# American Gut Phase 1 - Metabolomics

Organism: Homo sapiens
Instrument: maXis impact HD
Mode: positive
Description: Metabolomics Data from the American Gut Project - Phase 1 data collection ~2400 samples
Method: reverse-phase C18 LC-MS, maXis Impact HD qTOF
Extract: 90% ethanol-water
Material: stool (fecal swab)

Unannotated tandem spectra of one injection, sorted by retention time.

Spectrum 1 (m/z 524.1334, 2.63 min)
136.076, 7%
149.035, 11%
150.094, 7%
166.088, 15%
168.103, 26%
183.010, 11%
214.055, 12%
269.111, 13%
284.135, 11%
311.089, 7%
314.172, 10%
348.095, 50%
349.103, 10%
409.993, 8%
414.187, 10%
436.200, 9%
441.130, 8%
524.129, 100%

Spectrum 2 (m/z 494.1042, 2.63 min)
136.069, 10%
150.089, 12%
151.097, 10%
182.063, 37%
221.063, 11%
226.033, 35%
237.104, 20%
238.106, 11%
269.074, 100%
270.081, 32%
295.090, 31%
316.110, 37%
317.111, 15%
414.153, 24%
415.155, 25%
416.152, 11%
492.148, 92%
494.107, 94%

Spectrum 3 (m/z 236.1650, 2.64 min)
125.094, 33%
137.056, 25%
159.949, 38%
165.052, 21%
168.925, 36%
189.093, 26%
191.082, 37%
206.980, 28%
208.970, 33%
209.946, 29%
213.079, 42%
213.924, 100%
218.153, 30%

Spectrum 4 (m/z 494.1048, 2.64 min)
135.054, 14%
182.063, 14%
208.097, 11%
226.030, 20%
234.113, 10%
237.099, 21%
269.015, 10%
269.074, 80%
270.078, 17%
283.134, 8%
295.088, 33%
297.085, 9%
316.114, 20%
317.116, 11%
414.150, 33%
415.144, 14%
492.142, 51%
494.108, 100%

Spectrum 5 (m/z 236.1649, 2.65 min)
76.037, 9%
116.007, 5%
123.061, 6%
143.027, 4%
169.933, 6%
187.043, 8%
189.045, 5%
213.916, 6%
213.990, 6%
225.062, 6%
230.994, 4%
231.121, 6%
231.935, 4%
236.165, 100%

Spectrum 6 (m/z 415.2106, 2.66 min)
116.070, 6%
123.076, 6%
126.092, 7%
138.124, 6%
139.125, 7%
186.065, 10%
201.124, 7%
205.084, 11%
220.977, 14%
266.152, 9%
269.074, 6%
269.106, 13%
282.181, 9%
286.179, 7%
343.992, 9%
378.099, 9%
388.293, 12%
415.208, 100%

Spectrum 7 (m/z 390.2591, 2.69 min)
89.059, 35%
90.062, 3%
133.085, 36%
134.088, 3%
177.111, 16%
221.140, 5%
371.228, 100%
372.230, 22%
373.232, 5%
388.254, 18%

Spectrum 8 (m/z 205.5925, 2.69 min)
100.990, 5%
111.042, 5%
123.080, 5%
126.045, 21%
128.042, 5%
139.051, 16%
143.000, 5%
148.057, 14%
161.036, 6%
161.065, 61%
162.072, 6%
163.027, 18%
164.029, 6%
168.046, 8%
183.077, 100%
187.023, 4%
189.043, 10%
199.970, 5%

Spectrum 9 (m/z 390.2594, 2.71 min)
89.059, 32%
133.085, 38%
177.111, 21%
221.138, 3%
327.199, 4%
371.227, 100%
372.232, 23%
373.231, 7%
388.253, 17%

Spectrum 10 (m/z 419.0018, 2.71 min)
81.031, 15%
89.058, 15%
89.965, 10%
133.064, 10%
179.090, 11%
220.007, 16%
221.022, 14%
238.989, 19%
261.124, 11%
301.146, 23%
302.146, 13%
325.987, 13%
333.999, 16%
371.219, 27%
416.285, 28%
417.193, 15%
417.303, 12%
419.006, 100%

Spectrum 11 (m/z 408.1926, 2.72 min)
134.047, 3%
349.185, 49%
350.184, 7%
351.192, 4%
408.193, 100%

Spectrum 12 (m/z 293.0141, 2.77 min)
110.069, 4%
126.122, 6%
160.068, 5%
192.098, 4%
201.125, 5%
212.157, 4%
212.964, 4%
222.046, 4%
231.996, 5%
233.124, 3%
249.062, 4%
253.883, 3%
254.982, 4%
267.089, 4%
271.031, 4%
271.100, 3%
273.190, 3%
293.015, 100%

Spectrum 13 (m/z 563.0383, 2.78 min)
156.009, 4%
271.029, 4%
293.012, 100%
294.015, 14%
295.010, 10%
311.031, 9%
363.001, 3%

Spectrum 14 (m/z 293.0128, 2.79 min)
99.043, 9%
102.006, 5%
115.084, 9%
124.078, 6%
160.031, 7%
170.924, 6%
175.074, 8%
195.040, 6%
199.960, 10%
211.990, 9%
214.139, 6%
229.091, 10%
229.145, 9%
232.055, 6%
246.111, 6%
269.032, 6%
271.105, 7%
293.012, 100%

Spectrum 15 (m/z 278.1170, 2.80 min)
155.071, 4%
167.071, 12%
183.067, 26%
184.076, 100%
185.080, 19%
205.092, 3%
236.121, 9%
278.118, 40%

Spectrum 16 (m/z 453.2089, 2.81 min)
138.051, 2%
145.136, 3%
146.063, 2%
156.015, 2%
180.093, 2%
185.098, 2%
193.071, 2%
214.150, 2%
220.023, 1%
293.014, 1%
326.100, 1%
327.206, 1%
344.142, 1%
415.152, 1%
427.012, 1%
450.211, 2%
451.213, 13%
453.211, 100%

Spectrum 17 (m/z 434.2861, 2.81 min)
89.059, 28%
133.085, 37%
134.089, 3%
177.112, 20%
221.138, 5%
327.201, 4%
371.226, 3%
415.254, 100%
416.257, 21%
417.257, 4%
432.280, 31%

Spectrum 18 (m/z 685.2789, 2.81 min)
89.059, 27%
133.085, 27%
134.089, 5%
156.009, 7%
173.046, 5%
177.115, 7%
244.040, 6%
265.170, 6%
271.031, 7%
327.027, 6%
327.205, 10%
360.877, 5%
388.044, 5%
415.254, 100%
416.258, 18%
442.192, 7%
479.587, 6%
676.630, 5%

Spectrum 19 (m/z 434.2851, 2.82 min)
89.059, 36%
133.085, 36%
177.112, 20%
221.138, 8%
371.227, 3%
415.253, 100%
416.256, 23%
417.261, 6%
432.280, 33%

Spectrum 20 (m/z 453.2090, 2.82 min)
393.210, 14%
451.215, 100%
453.209, 59%

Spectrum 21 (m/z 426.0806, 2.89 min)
132.009, 8%
150.090, 8%
151.097, 10%
165.065, 19%
168.097, 9%
182.063, 50%
183.069, 8%
186.080, 10%
196.031, 13%
207.076, 8%
232.999, 8%
252.117, 8%
298.117, 9%
346.080, 8%
346.123, 95%
347.125, 21%
400.284, 8%
426.081, 100%

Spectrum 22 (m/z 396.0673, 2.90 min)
120.087, 31%
152.071, 25%
166.027, 26%
175.082, 33%
182.060, 100%
183.061, 35%
186.107, 24%
189.102, 24%
206.176, 28%
224.013, 27%
231.052, 28%
241.940, 28%
257.146, 28%
290.789, 24%
316.087, 40%
316.116, 94%
329.061, 26%
338.057, 24%

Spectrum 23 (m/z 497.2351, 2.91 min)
167.081, 1%
204.130, 2%
220.062, 1%
252.092, 2%
254.045, 2%
298.142, 2%
301.785, 1%
302.112, 2%
319.153, 1%
328.984, 2%
341.223, 1%
342.155, 1%
375.228, 1%
396.459, 2%
432.165, 1%
452.271, 1%
495.233, 4%
497.236, 100%

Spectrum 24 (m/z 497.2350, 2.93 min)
437.236, 14%
438.246, 3%
495.241, 100%
497.236, 41%

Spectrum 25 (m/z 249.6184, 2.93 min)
106.073, 14%
140.056, 14%
148.059, 16%
163.026, 50%
164.073, 13%
181.032, 22%
183.082, 59%
195.172, 14%
196.085, 31%
205.089, 30%
206.090, 17%
207.054, 100%
208.051, 19%
227.032, 16%
227.106, 49%
233.061, 23%
234.078, 13%
237.062, 19%

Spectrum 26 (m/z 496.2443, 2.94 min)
128.060, 2%
437.235, 37%
438.236, 13%
494.201, 4%
496.246, 100%

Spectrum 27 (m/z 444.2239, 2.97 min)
97.045, 8%
100.081, 13%
121.067, 8%
177.800, 8%
183.115, 8%
191.102, 13%
238.033, 8%
243.047, 8%
247.052, 7%
252.117, 9%
268.192, 100%
269.195, 15%
294.014, 19%
295.018, 10%
346.177, 11%
350.146, 9%
426.209, 8%
444.224, 68%

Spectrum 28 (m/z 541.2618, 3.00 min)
127.089, 1%
164.058, 1%
221.107, 1%
263.027, 1%
264.125, 1%
271.129, 2%
307.169, 1%
398.037, 1%
442.948, 1%
470.221, 1%
481.201, 1%
481.263, 1%
482.266, 2%
493.047, 1%
516.512, 1%
538.206, 1%
539.268, 17%
541.261, 100%

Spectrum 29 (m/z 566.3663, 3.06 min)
89.059, 28%
133.085, 39%
177.112, 13%
221.138, 6%
547.332, 71%
548.337, 15%
549.337, 5%
564.359, 100%
566.364, 6%

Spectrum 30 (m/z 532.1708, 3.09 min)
129.104, 7%
143.110, 8%
184.039, 8%
219.088, 7%
221.077, 8%
221.106, 92%
222.109, 10%
247.124, 24%
269.074, 20%
293.101, 8%
293.214, 8%
295.092, 8%
308.178, 43%
356.147, 30%
484.216, 17%
529.245, 9%
530.270, 9%
532.174, 100%

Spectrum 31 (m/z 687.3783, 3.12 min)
161.003, 5%
223.106, 6%
231.112, 5%
249.045, 6%
317.071, 5%
376.680, 11%
383.213, 6%
386.030, 9%
391.980, 6%
420.093, 7%
465.084, 5%
468.246, 5%
546.244, 6%
561.823, 7%
632.125, 7%
639.119, 5%
684.314, 12%
687.380, 100%

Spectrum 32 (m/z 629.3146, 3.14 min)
135.001, 2%
255.152, 2%
266.150, 2%
305.152, 2%
315.662, 4%
323.142, 2%
385.974, 3%
435.153, 2%
437.013, 2%
441.177, 2%
465.394, 2%
522.986, 2%
525.166, 2%
580.734, 2%
621.653, 2%
627.297, 2%
627.332, 3%
629.316, 100%

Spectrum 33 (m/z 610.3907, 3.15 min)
89.059, 25%
133.085, 31%
177.113, 9%
591.358, 38%
592.362, 10%
608.385, 100%
610.397, 6%

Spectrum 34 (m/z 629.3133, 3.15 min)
450.198, 4%
569.315, 17%
627.224, 3%
627.320, 100%
629.317, 65%

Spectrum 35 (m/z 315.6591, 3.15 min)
89.057, 15%
126.046, 8%
133.085, 9%
145.015, 7%
174.070, 11%
189.043, 19%
205.089, 8%
207.055, 10%
218.097, 12%
233.070, 9%
240.113, 8%
251.081, 15%
271.128, 10%
277.095, 18%
278.098, 7%
293.142, 15%
307.173, 8%
315.658, 100%

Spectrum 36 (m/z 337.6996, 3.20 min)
89.060, 100%
133.084, 41%
144.074, 52%
155.100, 21%
161.068, 18%
166.090, 81%
175.978, 17%
181.037, 19%
187.107, 16%
188.102, 35%
210.117, 39%
233.069, 16%
251.078, 35%
277.096, 30%
307.175, 24%
315.158, 42%
318.197, 20%
329.187, 28%

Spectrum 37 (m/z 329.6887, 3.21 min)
89.058, 100%
131.066, 15%
133.084, 67%
135.092, 16%
138.092, 13%
144.077, 76%
166.057, 11%
166.090, 78%
177.114, 71%
179.095, 13%
188.103, 55%
220.017, 16%
250.013, 11%
254.141, 16%
256.951, 13%
283.167, 17%
321.174, 11%
327.659, 12%

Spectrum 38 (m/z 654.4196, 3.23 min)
87.041, 4%
89.058, 24%
133.084, 18%
177.112, 14%
221.138, 7%
635.387, 29%
636.387, 9%
652.412, 100%
654.417, 12%

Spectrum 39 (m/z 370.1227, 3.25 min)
85.046, 6%
89.059, 17%
116.007, 7%
128.067, 8%
129.053, 10%
138.982, 7%
201.972, 7%
221.106, 100%
222.117, 15%
247.907, 8%
251.074, 7%
287.992, 7%
322.153, 31%
323.161, 9%
348.159, 13%
360.011, 11%
367.122, 8%
370.124, 95%

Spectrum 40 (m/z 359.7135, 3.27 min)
89.060, 100%
133.085, 42%
144.077, 30%
163.029, 7%
166.091, 44%
177.111, 12%
188.105, 50%
210.113, 14%
221.139, 14%
232.127, 13%
233.070, 10%
251.087, 10%
329.190, 14%
329.667, 10%
337.172, 13%
340.713, 8%
351.197, 48%
351.703, 9%

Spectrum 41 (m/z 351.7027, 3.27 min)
87.045, 7%
89.059, 100%
133.085, 55%
144.076, 46%
146.043, 6%
166.090, 68%
175.093, 6%
177.110, 42%
188.100, 40%
189.110, 10%
207.114, 11%
210.116, 8%
222.140, 12%
232.127, 8%
239.074, 6%
261.129, 8%
317.136, 6%
329.183, 6%

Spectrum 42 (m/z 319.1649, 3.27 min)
202.121, 12%
227.114, 11%
230.114, 12%
231.116, 14%
242.142, 13%
243.114, 12%
246.136, 49%
247.141, 41%
257.126, 13%
257.163, 54%
258.109, 13%
283.141, 20%
285.124, 37%
301.154, 47%
302.152, 23%
303.133, 11%
304.122, 14%
319.167, 100%

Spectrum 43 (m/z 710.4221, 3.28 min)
87.050, 10%
89.059, 15%
96.079, 9%
103.037, 46%
133.085, 17%
147.064, 13%
191.090, 11%
294.015, 8%
309.136, 8%
479.717, 9%
499.069, 12%
533.229, 14%
652.150, 9%
655.714, 9%
657.367, 9%
693.404, 11%
694.392, 19%
710.418, 100%

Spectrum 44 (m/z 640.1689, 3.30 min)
109.044, 8%
190.058, 8%
258.048, 41%
284.056, 6%
301.054, 10%
342.080, 19%
361.131, 20%
383.114, 32%
384.115, 9%
392.092, 6%
410.103, 14%
445.163, 39%
446.168, 10%
464.137, 61%
465.141, 12%
467.144, 100%
468.148, 23%
501.119, 7%

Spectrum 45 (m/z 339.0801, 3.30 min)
85.026, 21%
89.058, 84%
102.067, 36%
109.044, 63%
113.021, 14%
115.037, 20%
124.079, 29%
133.084, 58%
155.096, 18%
223.039, 16%
241.046, 21%
251.068, 18%
260.070, 100%
266.041, 30%
284.052, 59%
302.064, 31%
321.067, 16%
337.157, 15%

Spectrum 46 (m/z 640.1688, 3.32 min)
109.044, 11%
190.055, 4%
258.049, 30%
273.058, 5%
301.053, 5%
342.081, 16%
361.130, 17%
383.113, 33%
384.107, 4%
392.093, 5%
410.104, 15%
445.163, 33%
446.165, 8%
464.137, 43%
465.138, 7%
467.146, 100%
468.149, 14%
501.122, 6%

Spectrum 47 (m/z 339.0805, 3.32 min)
89.058, 24%
102.067, 18%
109.044, 62%
110.051, 14%
124.081, 14%
133.087, 15%
146.094, 9%
196.087, 9%
260.070, 100%
262.064, 11%
266.043, 16%
277.788, 10%
279.119, 9%
281.107, 10%
284.059, 10%
302.066, 27%
303.069, 20%
321.066, 13%

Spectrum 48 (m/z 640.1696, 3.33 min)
109.044, 10%
190.057, 9%
230.055, 6%
258.049, 29%
273.057, 11%
284.055, 8%
301.057, 9%
342.080, 15%
361.130, 19%
383.112, 37%
384.115, 8%
392.091, 5%
410.104, 8%
445.164, 31%
446.167, 8%
464.138, 46%
467.144, 100%
468.148, 16%

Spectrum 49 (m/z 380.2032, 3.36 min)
89.059, 100%
103.037, 60%
133.061, 9%
133.084, 14%
144.077, 15%
155.097, 14%
166.091, 23%
174.070, 8%
177.111, 14%
178.117, 8%
188.100, 21%
210.114, 11%
232.130, 25%
235.117, 11%
276.167, 9%
362.222, 12%
371.731, 8%
373.211, 18%

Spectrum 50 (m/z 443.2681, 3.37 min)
89.059, 99%
101.059, 17%
109.044, 100%
113.031, 9%
117.072, 13%
133.085, 53%
134.089, 10%
145.087, 9%
177.110, 21%
193.076, 11%
236.067, 9%
239.145, 12%
278.090, 12%
283.171, 13%
361.133, 58%
362.140, 13%
433.261, 9%
443.272, 15%

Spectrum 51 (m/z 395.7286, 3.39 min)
89.060, 100%
103.036, 8%
122.063, 6%
124.080, 8%
133.083, 57%
144.077, 69%
155.102, 7%
166.092, 48%
177.114, 13%
178.117, 7%
188.101, 37%
197.114, 10%
199.125, 8%
221.138, 27%
249.153, 7%
254.137, 14%
305.154, 8%
339.238, 6%

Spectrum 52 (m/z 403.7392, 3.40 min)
89.059, 100%
107.068, 27%
133.087, 91%
134.086, 18%
144.076, 58%
166.090, 50%
173.079, 19%
177.113, 57%
188.103, 82%
195.093, 15%
210.115, 45%
232.125, 15%
254.139, 36%
299.173, 15%
373.732, 18%
384.238, 35%
395.225, 90%
395.727, 25%

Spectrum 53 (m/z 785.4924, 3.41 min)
89.057, 83%
133.089, 100%
221.132, 43%
223.151, 30%
387.466, 27%
425.371, 27%
429.069, 28%
433.052, 30%
446.176, 28%
472.555, 32%
539.243, 27%
593.019, 34%
621.089, 27%
628.229, 27%
655.075, 28%
695.537, 34%
713.969, 28%
767.473, 52%

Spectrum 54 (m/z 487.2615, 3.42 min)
89.058, 15%
127.116, 10%
133.087, 7%
167.112, 7%
177.109, 10%
232.124, 8%
238.125, 7%
261.122, 6%
315.167, 6%
357.196, 7%
437.234, 19%
449.231, 12%
462.239, 10%
481.278, 9%
484.256, 13%
484.759, 11%
485.754, 7%
487.262, 100%

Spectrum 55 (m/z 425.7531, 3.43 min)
89.058, 100%
102.066, 8%
107.069, 10%
133.085, 75%
144.077, 28%
166.090, 45%
177.111, 38%
188.104, 51%
210.114, 40%
221.139, 25%
232.128, 43%
254.139, 12%
276.155, 17%
305.155, 9%
406.246, 22%
406.753, 16%
417.240, 67%
417.749, 21%

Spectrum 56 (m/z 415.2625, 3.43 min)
89.058, 100%
90.063, 9%
124.080, 11%
133.085, 90%
134.089, 10%
144.076, 33%
155.099, 12%
166.091, 33%
177.113, 51%
188.102, 31%
199.132, 9%
217.104, 9%
221.138, 17%
398.172, 9%
406.250, 11%
406.754, 8%
413.208, 21%
413.711, 10%

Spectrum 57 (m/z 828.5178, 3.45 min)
133.085, 31%
177.114, 13%
178.118, 15%
229.163, 9%
265.166, 8%
273.131, 8%
353.359, 9%
363.072, 9%
385.119, 8%
398.233, 8%
513.463, 8%
521.926, 10%
552.958, 8%
553.572, 10%
673.261, 10%
691.676, 8%
732.532, 11%
828.519, 100%

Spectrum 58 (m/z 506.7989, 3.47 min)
89.058, 100%
133.085, 78%
177.114, 27%
196.085, 21%
204.095, 21%
207.057, 17%
217.095, 19%
273.108, 17%
283.178, 17%
313.173, 27%
393.206, 18%
411.115, 16%
417.242, 17%
432.237, 16%
437.241, 18%
487.282, 29%
498.286, 63%
498.787, 82%

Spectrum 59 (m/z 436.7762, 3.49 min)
87.041, 13%
89.059, 100%
102.068, 17%
103.041, 10%
124.083, 15%
131.069, 13%
133.084, 60%
144.077, 26%
155.097, 29%
177.112, 45%
179.126, 9%
188.102, 21%
199.125, 31%
221.137, 20%
243.156, 9%
428.258, 11%
435.228, 13%
436.774, 13%

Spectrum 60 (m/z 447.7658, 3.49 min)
89.059, 100%
133.084, 73%
144.074, 39%
166.088, 54%
177.109, 53%
188.102, 97%
193.048, 20%
210.119, 28%
217.106, 22%
221.138, 28%
232.134, 50%
240.106, 18%
243.155, 20%
254.139, 36%
287.155, 24%
428.765, 19%
439.254, 63%
439.757, 27%

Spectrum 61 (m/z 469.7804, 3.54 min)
87.043, 24%
89.060, 100%
103.035, 39%
127.110, 30%
133.085, 87%
166.087, 35%
177.111, 72%
188.104, 45%
210.112, 43%
232.130, 26%
247.092, 22%
251.083, 19%
252.032, 18%
254.143, 19%
459.818, 18%
461.771, 37%
467.157, 22%
468.166, 26%

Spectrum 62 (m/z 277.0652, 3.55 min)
85.027, 10%
117.070, 10%
131.034, 18%
150.027, 11%
159.040, 43%
174.024, 21%
177.056, 52%
189.024, 20%
198.032, 17%
198.050, 20%
207.065, 100%
208.072, 25%
211.034, 10%
216.044, 10%
219.017, 11%
220.036, 11%
269.031, 24%
277.067, 29%

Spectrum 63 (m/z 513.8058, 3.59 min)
89.059, 36%
133.085, 29%
159.041, 10%
166.089, 9%
177.112, 18%
188.104, 17%
207.065, 100%
208.067, 10%
221.138, 14%
275.125, 16%
303.120, 38%
321.133, 67%
322.137, 16%
340.108, 15%
377.090, 10%
502.816, 14%
505.290, 18%
505.796, 9%

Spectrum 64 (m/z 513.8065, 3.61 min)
89.060, 55%
133.084, 100%
134.090, 16%
144.078, 23%
177.111, 56%
188.102, 30%
207.064, 48%
210.117, 15%
221.139, 20%
298.175, 14%
303.124, 57%
321.135, 80%
322.139, 23%
340.110, 13%
502.816, 22%
505.291, 76%
505.797, 29%
506.294, 16%

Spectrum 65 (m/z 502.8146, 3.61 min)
80.054, 14%
87.041, 12%
89.060, 41%
90.064, 8%
102.067, 12%
133.084, 100%
144.077, 15%
155.099, 19%
166.091, 16%
177.112, 83%
188.100, 22%
199.122, 11%
221.137, 32%
222.140, 8%
232.134, 9%
243.150, 24%
480.802, 8%
501.259, 33%

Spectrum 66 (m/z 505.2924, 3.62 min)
89.058, 100%
102.066, 28%
133.085, 74%
134.088, 18%
144.076, 31%
146.092, 15%
155.099, 13%
166.089, 15%
177.113, 40%
188.107, 12%
193.058, 11%
221.136, 29%
222.141, 15%
232.128, 13%
243.135, 12%
276.162, 14%
502.231, 12%
503.303, 15%

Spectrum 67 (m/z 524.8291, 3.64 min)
87.042, 11%
89.058, 84%
131.069, 10%
133.086, 100%
144.079, 13%
166.090, 24%
175.097, 9%
177.113, 39%
188.105, 28%
199.121, 17%
210.118, 17%
221.142, 19%
232.129, 20%
243.147, 10%
254.143, 12%
265.164, 8%
276.159, 10%
523.267, 30%

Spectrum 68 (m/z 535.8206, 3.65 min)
89.058, 60%
131.065, 13%
133.086, 76%
149.026, 13%
166.090, 29%
177.110, 41%
193.050, 100%
210.119, 21%
221.133, 18%
254.137, 26%
519.245, 31%
525.333, 14%
527.310, 51%
527.814, 14%
528.314, 25%
533.344, 17%
533.846, 15%
535.823, 48%

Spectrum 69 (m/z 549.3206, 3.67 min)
89.058, 100%
133.086, 80%
134.088, 13%
144.077, 23%
166.091, 12%
175.092, 18%
177.110, 50%
188.104, 65%
210.117, 34%
221.138, 11%
232.131, 32%
243.154, 14%
254.141, 11%
265.161, 11%
287.180, 11%
538.819, 16%
546.291, 13%
549.320, 30%

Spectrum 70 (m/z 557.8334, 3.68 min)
89.058, 56%
133.085, 100%
134.093, 15%
144.079, 19%
177.111, 22%
210.120, 21%
505.304, 11%
538.350, 10%
546.840, 23%
547.341, 32%
549.322, 48%
549.822, 32%
550.327, 12%
551.333, 10%
555.191, 15%
555.294, 10%
555.357, 13%
556.206, 11%

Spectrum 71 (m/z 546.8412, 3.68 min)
80.055, 12%
89.059, 100%
90.063, 9%
133.086, 99%
144.078, 12%
177.110, 35%
178.111, 10%
188.102, 22%
193.046, 11%
210.116, 12%
219.124, 15%
220.126, 9%
221.140, 20%
232.128, 16%
254.149, 9%
353.220, 14%
538.327, 18%
545.286, 65%

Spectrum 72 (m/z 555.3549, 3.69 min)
89.057, 88%
103.038, 46%
133.085, 100%
144.075, 40%
177.115, 80%
195.095, 28%
232.131, 34%
276.158, 45%
298.169, 47%
303.150, 25%
309.191, 28%
349.187, 25%
546.838, 51%
547.343, 94%
549.324, 86%
553.260, 36%
553.803, 42%
555.363, 56%

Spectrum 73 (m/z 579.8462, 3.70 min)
89.059, 28%
133.085, 64%
149.022, 14%
177.112, 32%
188.104, 26%
193.048, 82%
210.118, 25%
221.138, 30%
232.126, 25%
254.142, 13%
563.272, 47%
568.851, 20%
569.359, 22%
571.329, 67%
571.837, 24%
572.344, 20%
577.366, 15%
579.842, 100%

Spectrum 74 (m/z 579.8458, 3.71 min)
89.059, 73%
133.085, 61%
149.022, 26%
177.111, 27%
188.097, 18%
193.049, 97%
254.143, 18%
276.157, 17%
298.171, 17%
563.270, 37%
568.854, 22%
569.354, 29%
571.332, 79%
571.834, 20%
572.334, 17%
577.376, 12%
577.865, 13%
579.844, 100%
